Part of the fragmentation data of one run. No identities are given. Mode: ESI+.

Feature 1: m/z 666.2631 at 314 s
strong (>30%): 500.276 500.778 573.810 574.310 574.810
medium (5-30%): 185.129 240.135 242.113 245.126 260.197 313.151 330.174 332.197 389.240 420.723 421.221 441.206 488.305 491.267 493.785 501.278 501.781 512.246 525.293 532.274 552.313 552.810 558.291 558.543 558.789 559.044 567.293 611.315 612.314 658.345 659.318

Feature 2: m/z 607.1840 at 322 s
strong (>30%): 382.190 495.273
medium (5-30%): 182.080 183.150 211.144 223.107 223.156 226.119 227.139 251.150 279.144 295.165 309.154 314.681 327.164 383.193 388.218 390.238 392.218 393.219 402.216 402.715 411.219 436.741 437.733 450.740 451.242 459.748 460.250 467.280 496.276 497.278 502.249 520.290 539.267 595.313

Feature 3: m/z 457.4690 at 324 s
strong (>30%): 185.165 213.160 245.186
medium (5-30%): 186.168 214.163 246.189 326.243
weak (<5%): 199.180 229.155

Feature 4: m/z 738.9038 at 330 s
strong (>30%): 199.181 227.176 257.125 299.171 341.218 356.145 385.182 412.254 455.213
medium (5-30%): 186.088 227.103 266.124 300.155 300.171 342.221 367.171 367.235 368.156 384.260 395.229 413.257 427.217 476.739 477.242 477.747 480.317 497.343 498.265 525.336 526.340 533.282 540.303 568.296 597.333 696.354 726.377

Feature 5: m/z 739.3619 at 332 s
strong (>30%): 227.176 257.124 299.171 341.218 356.144 412.254 455.213
medium (5-30%): 186.086 199.181 227.103 228.135 298.212 327.164 342.221 367.172 367.233 368.155 384.260 385.182 395.228 413.258 414.259 456.216 476.740 477.241 480.318 497.344 498.266 508.310 525.338 526.340 568.295 569.299 585.323 597.336 696.354

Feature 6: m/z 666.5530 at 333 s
strong (>30%): 592.815 593.319 593.818
medium (5-30%): 211.145 217.131 227.174 242.115 245.128 255.067 283.063 326.209 359.221 436.744 441.213 527.267 528.263 530.328 531.332 583.812 584.310 594.319 629.402

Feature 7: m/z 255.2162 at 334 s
strong (>30%): 199.076 227.071 237.055
medium (5-30%): 171.081 181.065 197.060 200.079 209.061 228.074
weak (<5%): 182.070 184.052 198.067 211.076 226.063 238.059

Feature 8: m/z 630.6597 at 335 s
strong (>30%): 255.065 556.820
medium (5-30%): 199.074 217.134 227.070 237.054 240.133 245.187 256.068 258.145 271.139 295.140 313.148 344.160 374.282 482.271 491.269 491.772 512.247 550.809 555.805 557.316 557.821 564.803 565.305 612.313
weak (<5%): 229.127 302.153 330.178 389.182

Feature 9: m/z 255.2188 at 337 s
strong (>30%): 199.076 227.070 237.055
medium (5-30%): 171.080 181.065 200.079 209.063 228.073
weak (<5%): 182.069 184.052 197.061 198.066 210.067 211.076 226.062 238.058

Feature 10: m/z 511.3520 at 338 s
strong (>30%): 255.065
medium (5-30%): 256.069 276.156
weak (<5%): 197.131 199.181 211.145 227.071 257.072 310.212

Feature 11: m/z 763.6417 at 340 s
strong (>30%): 387.224 544.275 657.360
medium (5-30%): 169.097 219.135 229.118 245.130 282.181 283.183 316.166 351.203 369.212 376.186 388.150 388.227 397.207 402.203 431.191 464.287 473.238 492.281 510.290 516.281 526.263 534.292 535.293 545.279 629.364 630.366 658.362
weak (<5%): 230.122 290.172 360.157 389.227 429.248 474.242

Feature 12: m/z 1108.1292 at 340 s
strong (>30%): 421.345 439.356 440.358 457.366
medium (5-30%): 259.081 295.103 321.081 339.092 381.316 409.347 422.349 441.363 458.369 553.386 571.397 597.375 598.382 615.387
weak (<5%): 163.060 215.180 219.174 223.060 241.070 245.189 327.265 387.226 423.360 459.376 572.403 579.367 589.405 616.393 633.398 657.358 658.362 762.403

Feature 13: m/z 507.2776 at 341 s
strong (>30%): 217.133 245.129
medium (5-30%): 185.167 201.123 213.160 218.137 233.149 235.108 246.132 256.094 263.102 263.139 264.142 267.152 279.170 360.190 361.196 369.175 390.218 392.198 393.201 428.730
weak (<5%): 247.133 274.103 280.171 327.131

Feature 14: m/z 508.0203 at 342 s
strong (>30%): 217.134 245.128 263.138
medium (5-30%): 218.138 246.132 360.191 392.196 393.197
weak (<5%): 201.124 229.154 247.138 263.101 264.141 279.171 327.127 381.703 410.210 428.732 477.250

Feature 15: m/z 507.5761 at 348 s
strong (>30%): 217.134 245.129 263.139
medium (5-30%): 218.136 246.132 264.142 360.191 361.194 392.196 393.198
weak (<5%): 227.176 410.204

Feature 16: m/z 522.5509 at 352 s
strong (>30%): 214.098 319.111 328.144 336.138 345.170 376.131
medium (5-30%): 159.092 170.061 187.087 199.086 213.102 215.100 216.113 227.082 228.113 271.123 283.124 284.126 285.076 285.102 300.149 320.115 331.114 337.140 346.173 356.137 357.141 373.165 374.170 457.778 458.279 465.270

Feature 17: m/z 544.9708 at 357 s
strong (>30%): 240.098 244.129 355.123 373.135
medium (5-30%): 169.098 201.124 233.170 240.133 244.094 245.132 247.142 256.141 258.109 277.119 283.061 312.155 339.164 356.114 357.177 360.229 374.141 376.185 423.189 440.211 441.212 458.224 459.224 468.205 469.207 472.201 475.186 475.253 486.216 487.218 488.228 520.204

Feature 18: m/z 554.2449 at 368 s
strong (>30%): 221.129 227.114 231.113 243.134 249.123 356.157 390.201
medium (5-30%): 176.108 186.092 187.144 197.129 203.117 209.104 215.139 221.102 222.131 228.117 232.116 233.166 249.098 250.128 259.107 261.160 267.108 277.119 338.146 342.238 344.190 357.159 380.193 389.237 391.204 469.239 491.248 499.265 527.259

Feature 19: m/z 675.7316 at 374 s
strong (>30%): 300.192
medium (5-30%): 169.097 229.118 245.128 301.195 376.186 388.149 447.259 473.238 544.276
weak (<5%): 316.165 448.263

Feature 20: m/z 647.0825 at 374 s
strong (>30%): 219.149 244.129 247.144 360.228 473.311
medium (5-30%): 175.108 199.181 213.160 227.175 248.147 288.191 300.192 315.206 326.244 346.212 361.231 401.275 445.316 459.295 460.165 474.312 544.383 572.378 573.247
weak (<5%): 185.165 220.153 228.177 245.132 269.174 327.248 425.310 573.380

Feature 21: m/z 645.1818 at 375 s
strong (>30%): 219.149 244.129 247.145 360.228 473.311
medium (5-30%): 199.181 213.160 227.175 248.148 288.192 315.206 326.244 361.231 401.274 445.316 459.294 460.166 474.314 572.380 573.249
weak (<5%): 169.097 175.108 185.166 244.093 245.133 269.176 346.212 357.176 357.211 373.134 425.313 544.382 555.240

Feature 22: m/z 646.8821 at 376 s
strong (>30%): 244.129 247.144 360.228 473.311
medium (5-30%): 199.181 213.159 219.150 227.176 245.133 248.148 288.193 315.206 326.243 361.230 374.244 401.275 445.316 459.296 460.166 474.315 544.385 572.377 573.250 644.841 645.345
weak (<5%): 175.108 185.166 220.151 244.093 261.160 312.156 346.212 357.178 357.212 425.312 446.317

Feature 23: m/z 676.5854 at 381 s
strong (>30%): 249.123 263.102 267.134 410.170
medium (5-30%): 166.086 207.113 217.095 221.129 235.107 250.127 264.107 268.141 277.117 279.133 302.099 318.146 346.139 355.153 355.197 364.151 382.170 396.192 411.174 414.204 465.215 466.212 467.195 483.224 493.210 511.218 512.219 513.220 529.234 630.323 658.287 659.289

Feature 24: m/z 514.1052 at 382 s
strong (>30%): 188.071 199.181 205.098 227.176 256.129 276.134 298.212 327.202 355.197 426.235
medium (5-30%): 189.074 199.108 228.179 230.128 238.119 257.133 258.145 284.196 299.216 327.166 328.205 356.198 369.215 369.285 397.279 398.240 408.224 427.235 468.281 469.283

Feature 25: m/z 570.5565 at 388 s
strong (>30%): 184.073 412.210 452.240 534.317 552.328
medium (5-30%): 185.074 229.142 258.112 283.061 327.177 342.240 369.262 413.210 453.243 516.307 517.310 535.321 553.331
weak (<5%): 277.215

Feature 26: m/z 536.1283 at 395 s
strong (>30%): 211.144 226.119 268.166 277.118 374.170 391.197 393.249
medium (5-30%): 166.085 183.149 198.124 225.160 231.113 240.172 269.169 276.135 282.181 294.144 295.147 310.212 322.211 339.238 351.203 353.254 367.234 375.174 381.249 392.199 411.260 435.296 450.269 452.321 464.286 468.279 480.316 492.316 510.326

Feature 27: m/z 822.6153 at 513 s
strong (>30%): 236.111 293.097 293.132 567.210 585.221
medium (5-30%): 188.057 237.114 275.087 294.099 294.134 295.128 311.108 380.162 381.165 398.173 506.193 512.172 524.203 530.179 531.181 568.214 569.211 586.226 587.221 603.231
weak (<5%): 232.081 238.110 257.076 265.139 295.103 332.110 552.321 584.850 614.063 746.431 786.281

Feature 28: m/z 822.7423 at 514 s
strong (>30%): 236.111 293.098 293.132 567.210 585.221
medium (5-30%): 188.056 237.114 275.087 294.101 294.134 311.108 332.108 380.162 398.173 506.192 512.171 530.181 568.213 586.224 587.225 603.230
weak (<5%): 295.102 295.130 312.112 381.165 524.205 531.185 569.206

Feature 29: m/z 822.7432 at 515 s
strong (>30%): 236.111 293.098 293.132 567.210 585.221
medium (5-30%): 188.056 237.114 294.101 294.135 311.108 380.162 398.174 506.193 530.182 568.213 586.224 587.220 603.232
weak (<5%): 232.081 275.087 295.103 295.129 312.111 332.107 399.178 512.170 524.204 531.185 569.212 604.234

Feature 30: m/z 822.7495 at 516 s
strong (>30%): 236.111 293.098 293.132 567.210 585.221
medium (5-30%): 188.055 237.114 294.101 294.135 295.128 311.108 332.105 380.163 381.166 398.174 506.196 512.170 530.181 568.211 586.223 587.227 603.232
weak (<5%): 238.111 275.087 295.099 312.109 353.099 362.154 399.174 507.195 524.207 531.188 569.213 588.222 604.233 679.351

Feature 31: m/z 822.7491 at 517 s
strong (>30%): 236.111 293.098 293.131 567.211 585.221 586.223
medium (5-30%): 237.114 238.112 275.084 294.099 294.134 295.101 295.128 311.109 332.107 380.161 381.166 398.173 506.194 512.170 524.200 530.184 568.215 569.217 587.220 603.232 649.353 660.127 699.907 746.375 782.892 818.421

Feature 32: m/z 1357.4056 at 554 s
strong (>30%): 423.361 441.371 599.392 635.414 959.521
medium (5-30%): 293.131 321.081 325.113 339.091 398.171 424.365 425.369 442.375 443.378 501.145 581.379 600.392 617.403 618.404 636.418 797.468 798.468 960.523 961.522
weak (<5%): 163.061 229.197 303.070 315.266 383.332 405.351 459.378 601.398 619.408 637.420

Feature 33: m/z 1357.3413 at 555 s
strong (>30%): 423.361 441.371 442.375 599.394 617.402 959.522
medium (5-30%): 163.062 221.189 236.111 293.131 321.080 325.111 339.091 380.164 383.328 398.173 424.363 459.382 501.142 581.383 600.398 618.406 619.412 635.414 636.418 797.467 960.523 961.526
weak (<5%): 177.037 315.267 405.351 406.355 411.361 425.364 670.655 798.467

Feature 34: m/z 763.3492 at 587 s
strong (>30%): 236.111 293.132 382.178 423.360 441.371
medium (5-30%): 189.165 193.159 203.180 205.193 207.175 215.180 217.194 219.174 221.189 233.190 237.114 245.192 247.205 254.121 257.227 273.221 287.239 294.135 301.252 315.268 383.180 383.330 405.352 424.364 442.374 460.325 581.382 599.394 719.395
weak (<5%): 261.222 406.353

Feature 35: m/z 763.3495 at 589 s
strong (>30%): 423.360 441.371
medium (5-30%): 189.166 201.164 203.180 207.175 215.180 217.196 219.174 221.191 229.195 233.190 235.206 236.111 247.207 261.220 293.131 315.267 365.318 383.330 405.351 411.360 424.363 442.373 581.378 599.391 600.392
weak (<5%): 205.195 217.071 243.210 257.227 273.061 275.238 305.084 351.305 382.178

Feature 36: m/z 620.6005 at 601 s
strong (>30%): 250.127 278.121 584.304 602.312
medium (5-30%): 195.101 222.097 236.110 251.129 266.121 267.126 268.135 279.125 296.131 311.141 354.188 358.183 372.198 373.202 384.197 396.197 397.201 400.192 414.208 424.193 430.203 442.203 454.239 460.213 548.281 549.284 566.290 567.295 585.302 603.313 604.319
weak (<5%): 461.216

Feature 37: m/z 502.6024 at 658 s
strong (>30%): 160.097 378.263 406.258
medium (5-30%): 161.101 177.124 185.133 187.148 197.133 201.164 202.108 211.148 270.168 287.157 308.186 310.199 336.218 343.189 351.235 379.266 380.265 407.262 484.342 485.346

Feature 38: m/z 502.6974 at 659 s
strong (>30%): 160.097 378.263 406.256
medium (5-30%): 161.100 171.119 175.147 202.107 270.169 336.218 350.230 379.267 388.247 407.261 484.341 485.344
weak (<5%): 159.118 163.113 172.097 173.132 183.117 187.149 199.148 201.165 205.159 207.102 211.148 213.163 215.142 223.148 237.162 343.189 360.253

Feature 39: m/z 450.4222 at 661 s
strong (>30%): 309.242
medium (5-30%): 235.206 278.247 310.245
weak (<5%): 198.052 216.062 311.246

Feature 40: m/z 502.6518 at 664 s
strong (>30%): 160.097 378.263 406.258
medium (5-30%): 159.117 161.100 162.102 163.112 187.148 197.132 201.163 202.107 203.110 205.159 207.101 215.143 221.118 235.099 237.168 245.114 270.169 308.183 310.202 311.237 336.214 343.190 360.251 379.266 388.245 407.260 484.341 485.345
weak (<5%): 171.117 255.176 284.186 350.233 486.347

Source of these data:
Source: Sorangium cellulosum
Acquired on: maXis 4G
Study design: Method development for SPL-MS2, a data acquisition approach for LC-MS2 of myxobacterial extracts, compared with standard auto-MS2. Two Sorangium cellulosum strains were grown in several media, and extracts pooled from three biological replicates were measured in technical triplicate, together with medium blanks.
Strain: So ceGT47
Medium: A medium
Method: SPL-MS2
Extract: culture extract
Study: Sorangium cellulosum So ce38 and So ceGT47, various media, auto-MS2 and SPL-MS2
MassIVE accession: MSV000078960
